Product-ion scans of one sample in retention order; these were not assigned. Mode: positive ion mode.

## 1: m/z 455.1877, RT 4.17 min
167.0379/80  185.0503/308  195.0362/60  212.0636/88  213.0478/278
214.0502/40  262.1190/33  280.1306/1000  281.1345/228  296.0910/256
297.0929/60  308.1280/60  309.1289/30  324.0834/35

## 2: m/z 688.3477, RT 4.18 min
70.0290/52  116.0421/75  183.1285/400  184.1315/49  211.1259/358
212.1300/42  229.1377/122  240.0610/35  268.0573/130  326.1968/167
327.2009/44  335.1404/1000  336.1420/225  337.1506/37  363.1362/392
364.1400/119  460.1947/103  461.1938/42

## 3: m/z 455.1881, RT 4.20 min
167.0388/88  185.0503/262  186.0537/39  195.0358/43  212.0633/75
213.0476/234  214.0466/41  262.1216/46  280.1309/1000  281.1333/208
296.0917/133  297.0950/37  308.1250/69  324.0912/34

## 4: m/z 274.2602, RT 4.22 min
70.0284/24  88.0426/112  106.0575/104  117.0433/19  130.9740/37
131.0479/17  161.0420/16  179.0653/29  212.2176/32  230.2322/27
256.2473/204  257.2514/29  274.2598/1000

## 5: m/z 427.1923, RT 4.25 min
167.0376/91  185.0502/237  186.0561/38  195.0354/39  212.0633/57
213.0473/179  214.0501/36  215.1208/33  262.1200/67  280.1313/1000
281.1354/207  308.1278/49

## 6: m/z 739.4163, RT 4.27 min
70.0294/61  183.1281/156  211.1259/109  229.1376/1000  230.1409/131
264.0960/30  273.1213/283  274.1244/40  292.0930/45  301.1175/337
302.1206/59  398.1749/168  399.1778/60  439.2858/77  644.0117/125

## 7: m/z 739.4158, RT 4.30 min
70.0284/78  86.0619/41  115.0072/75  116.0447/46  120.0529/37
126.0290/33  129.0759/36  132.0755/33  148.9883/40  150.9851/72
183.1287/177  206.0388/44  211.1255/210  212.1252/38  217.1085/36
219.0916/32  229.1374/1000  230.0961/31  230.1424/102  233.1448/32
268.1237/31  273.1208/263  274.1229/42  301.1184/274  302.1180/53
326.1977/64  360.1823/32  376.1700/39  391.1972/107  398.1741/199
399.1794/55  439.2867/65  511.2645/39  644.0076/392  645.0067/71
737.3738/32

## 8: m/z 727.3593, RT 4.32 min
116.0421/82  183.1284/381  184.1311/48  211.1254/411  212.1281/55
229.1375/101  261.0630/31  289.0600/33  307.0703/121  326.1957/180
327.1986/36  374.1533/1000  375.1563/234  376.1584/37  402.1492/427
403.1531/117  499.2057/71  500.2094/32

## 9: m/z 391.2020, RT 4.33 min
70.0290/165  110.0418/77  120.0536/85  130.0193/57  130.9746/118
163.1257/46  190.1358/60  197.1029/58  205.0165/48  206.9832/52
299.1929/50  303.1092/53  303.1489/47  314.1421/48  389.2119/1000
391.2032/329

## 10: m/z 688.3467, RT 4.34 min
70.0292/52  116.0415/111  183.1282/645  184.1312/73  211.1258/557
212.1288/75  229.1375/85  250.0461/50  268.0576/295  269.0611/43
326.1961/207  327.1984/53  335.1403/1000  336.1431/223  363.1361/615
364.1399/139  460.1931/142  461.1966/55

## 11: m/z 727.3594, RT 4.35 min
70.0287/39  116.0419/71  183.1280/351  184.1317/57  211.1255/469
212.1305/60  229.1380/70  261.0633/31  307.0712/111  326.1973/198
327.1984/36  374.1527/1000  375.1555/217  402.1492/373  403.1511/127
499.2046/66

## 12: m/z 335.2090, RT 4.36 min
130.9749/53  136.0523/33  148.9898/69  174.1049/193  220.1149/193
264.0992/65  277.0877/33  317.1979/75  333.1567/158  333.1916/77
335.2075/1000

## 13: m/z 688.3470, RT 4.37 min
70.0295/62  116.0417/118  183.1284/634  184.1317/72  211.1258/514
212.1290/75  229.1369/85  250.0457/63  268.0575/337  269.0598/41
326.1964/172  327.1997/41  335.1402/1000  336.1436/224  337.1468/32
363.1366/578  364.1403/131  460.1919/110  461.1954/42

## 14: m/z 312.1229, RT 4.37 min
167.0377/562  168.0406/65  181.0558/37  185.0501/1000  186.0533/115
195.0354/86  213.0471/284  214.0502/32  248.1033/164  266.1140/582
267.1171/79

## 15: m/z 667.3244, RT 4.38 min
185.0491/32  213.0484/52  264.0988/1000  265.1024/179  292.0954/960
293.0978/207

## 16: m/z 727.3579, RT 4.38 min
116.0415/94  183.1284/388  184.1311/61  211.1261/436  212.1295/62
229.1376/93  289.0588/30  307.0706/117  326.1971/196  327.1991/53
374.1531/1000  375.1571/223  402.1490/474  403.1520/127  499.2053/72
612.2924/33

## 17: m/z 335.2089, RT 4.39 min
91.0207/109  109.0728/35  119.0202/158  123.0159/238  130.9761/57
136.0492/1000  137.0528/88  147.0189/133  148.9876/64  165.0318/427
166.0357/100  170.0553/46  174.1063/143  182.0589/83  220.1162/87
223.0408/38  264.0963/37  264.1371/42  271.1038/39  290.1401/40
317.1950/51  333.1618/80  333.1890/61  335.2102/469

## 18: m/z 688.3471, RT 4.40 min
70.0288/71  116.0419/113  183.1282/683  184.1313/86  211.1256/517
212.1283/70  229.1374/89  250.0460/77  268.0576/310  269.0607/45
326.1969/168  327.1995/42  335.1405/1000  336.1438/218  363.1364/573
364.1389/128  460.1937/119  461.1937/46

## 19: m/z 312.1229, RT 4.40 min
140.0233/49  167.0377/625  168.0401/54  181.0547/39  185.0501/1000
186.0534/141  194.0516/33  195.0354/78  213.0473/297  214.0510/36
248.1028/165  266.1139/609  267.1161/79

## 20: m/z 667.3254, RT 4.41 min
185.0507/34  229.1362/39  264.0987/1000  265.1012/224  292.0955/918
293.0980/192  294.1062/31  295.1513/78  473.2718/84

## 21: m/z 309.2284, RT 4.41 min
140.0243/72  167.0379/671  168.0417/53  181.0555/45  185.0501/1000
186.0535/110  194.0520/31  195.0347/67  213.0479/236  248.1021/127
266.1145/484  267.1168/65

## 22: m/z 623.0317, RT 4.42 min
269.9235/41  287.9336/46  289.9301/68  290.9162/44  291.9261/44
311.9359/39  329.9471/41  331.9435/128  333.9389/40  351.9513/91
353.9470/48  373.9573/51  391.9669/37  393.9631/247  395.9604/39
413.9705/153  415.9662/142  455.9812/199  457.9788/68  475.9893/230
477.9852/390  478.9834/39  540.0034/1000  541.0061/96  558.0144/321
623.0314/921

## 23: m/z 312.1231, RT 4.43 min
130.9747/43  140.0241/51  167.0380/650  168.0412/63  181.0566/53
185.0494/1000  186.0526/166  194.0523/49  195.0352/111  205.0184/31
213.0467/224  214.0496/43  221.0908/38  248.1028/159  266.1150/414
267.1170/39

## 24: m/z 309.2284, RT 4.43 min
97.0336/48  130.9741/100  133.0758/42  140.0223/53  148.9888/59
155.0563/47  167.0368/550  185.0499/1000  186.0497/116  189.1042/64
195.0363/93  213.0470/207  248.1007/223  266.1144/343  267.1177/106
309.2291/349

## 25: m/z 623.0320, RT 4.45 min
125.9646/44  269.9240/47  287.9341/49  289.9305/58  290.9152/40
291.9256/44  329.9490/41  331.9444/115  333.9408/50  351.9501/106
353.9460/44  373.9546/55  393.9631/229  395.9600/37  413.9702/139
415.9662/127  455.9829/200  457.9798/62  475.9891/218  477.9853/383
478.9847/40  540.0040/1000  541.0052/88  558.0148/323  623.0314/943

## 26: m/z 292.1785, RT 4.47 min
103.0238/99  120.0527/1000  121.0567/110  130.9759/37  131.0230/48
148.9877/40  166.0635/160

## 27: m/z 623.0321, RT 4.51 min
269.9226/53  287.9354/41  289.9311/76  290.9138/52  291.9265/45
311.9368/40  329.9485/41  331.9428/145  333.9395/46  351.9507/100
353.9457/56  373.9544/46  391.9684/40  393.9634/244  395.9620/41
413.9711/147  415.9658/141  455.9838/217  457.9789/69  475.9897/241
477.9862/412  540.0043/1000  541.0057/112  558.0156/312  623.0315/961

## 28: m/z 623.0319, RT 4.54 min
269.9242/42  289.9304/61  331.9436/110  351.9505/81  353.9463/45
393.9629/216  413.9696/139  415.9656/117  455.9818/211  457.9788/56
475.9885/196  477.9854/364  540.0039/1000  541.0077/104  558.0157/310
623.0308/941

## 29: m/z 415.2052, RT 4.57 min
91.0217/60  107.0556/110  119.0572/1000  120.0611/115  135.0542/162

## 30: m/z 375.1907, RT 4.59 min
154.9922/50  179.0312/83  195.0631/43  211.0603/207  212.0637/31
287.0964/40  302.1216/73  319.1254/116  320.1283/30  343.1632/665
344.1663/175  345.1638/36  358.1873/970  359.1905/273  360.1889/60
375.1907/1000

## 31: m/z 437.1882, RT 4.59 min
303.1060/24  397.1732/604  398.1764/139  399.1703/25  415.1846/137
416.1846/28  435.2656/22  437.1880/1000

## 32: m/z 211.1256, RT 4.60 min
69.0347/48  70.0297/570  72.0086/64  74.9748/54  81.0360/46
86.0629/247  92.9884/84  98.0285/616  111.9968/91  112.9608/40
114.0621/231  122.0563/45  125.0428/54  126.0541/73  127.0582/104
130.9762/64  138.1013/653  148.9886/59  153.0405/107  154.0490/591
155.0550/87  155.1314/140  166.1013/54  167.0366/88  169.1124/54
183.1268/477  193.0583/78  195.0965/46  211.1259/1000

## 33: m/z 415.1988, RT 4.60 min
70.0307/72  91.0216/57  107.0535/71  110.0417/71  115.0588/56
119.0571/1000  120.0592/143  129.0283/59  130.0256/50  130.9775/106
135.0526/202  148.9915/51  167.0030/54  184.9680/51  261.1128/66
313.1659/54  375.1912/82

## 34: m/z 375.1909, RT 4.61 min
154.9922/54  179.0314/82  195.0637/50  211.0603/200  302.1217/77
319.1245/104  343.1634/681  344.1664/185  345.1635/46  358.1872/1000
359.1904/270  360.1881/58  375.1908/975

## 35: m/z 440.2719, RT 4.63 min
85.0681/38  95.0545/52  109.0708/48  243.2172/61  268.2492/60
299.2462/1000  300.2494/241  397.1741/211  398.1784/36  415.1838/57
437.1880/43  438.1929/30

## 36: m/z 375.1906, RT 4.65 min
84.0111/26  120.0530/53  126.9952/52  130.9746/130  148.9867/136
154.9924/63  161.0728/26  167.0033/62  179.0332/78  211.0591/200
223.0302/63  302.1207/65  319.1242/88  343.1636/548  344.1649/90
345.1632/55  358.1877/808  359.1917/252  360.1893/81  375.1907/1000

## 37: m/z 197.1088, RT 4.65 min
68.0138/56  70.0293/496  72.0459/121  98.0286/305  98.9435/71
99.0601/46  100.0450/78  107.0216/41  111.9972/121  124.0846/525
127.0583/73  136.0846/42  141.1128/211  148.9878/110  153.0405/123
154.0494/1000  155.0553/70  169.1106/280  180.0800/132  195.0914/61
197.1082/587

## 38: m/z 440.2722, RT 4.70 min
70.0310/36  83.0543/35  85.0679/32  95.0529/33  109.0727/39
123.0890/59  130.9729/59  135.0902/38  166.9994/31  183.1264/57
211.1243/33  243.2119/31  247.0695/33  268.2444/132  269.2591/53
299.2457/1000  300.2483/327  301.2515/67  303.1080/48  325.2635/44
397.1813/30  437.1839/174  438.1888/175

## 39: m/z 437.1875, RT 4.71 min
70.0280/78  98.9516/52  130.9760/68  148.9874/82  183.1264/131
210.1699/52  229.1439/50  268.2474/90  299.2451/566  300.2481/217
303.1099/72  304.1143/50  435.2661/88  437.1863/1000

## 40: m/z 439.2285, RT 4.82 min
116.0413/31  130.9771/32  167.0404/85  185.0498/223  186.0543/35
195.0387/42  212.0648/77  213.0473/209  262.1191/36  280.1316/1000
281.1344/272  308.1282/60  437.1854/237

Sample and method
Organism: Staphylococcus sp.
Mass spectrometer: impact HD
Preparation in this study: Cultures in TSB extracted by SPE Oasis HLB 96-well plate, eluted with 100% MeOH, resuspended in 80% MeOH with 1 uM amitriptyline. UPLC Kinetex C18 column, Bruker Maxis Impact Q-TOF, ESI positive mode.
Setting: human skin isolate
Extract: SPE HLB, 100% MeOH elution
Medium: TSB
Material: culture extract of skin isolate
Dataset: Human Skin Microbiome Isolates
Tags: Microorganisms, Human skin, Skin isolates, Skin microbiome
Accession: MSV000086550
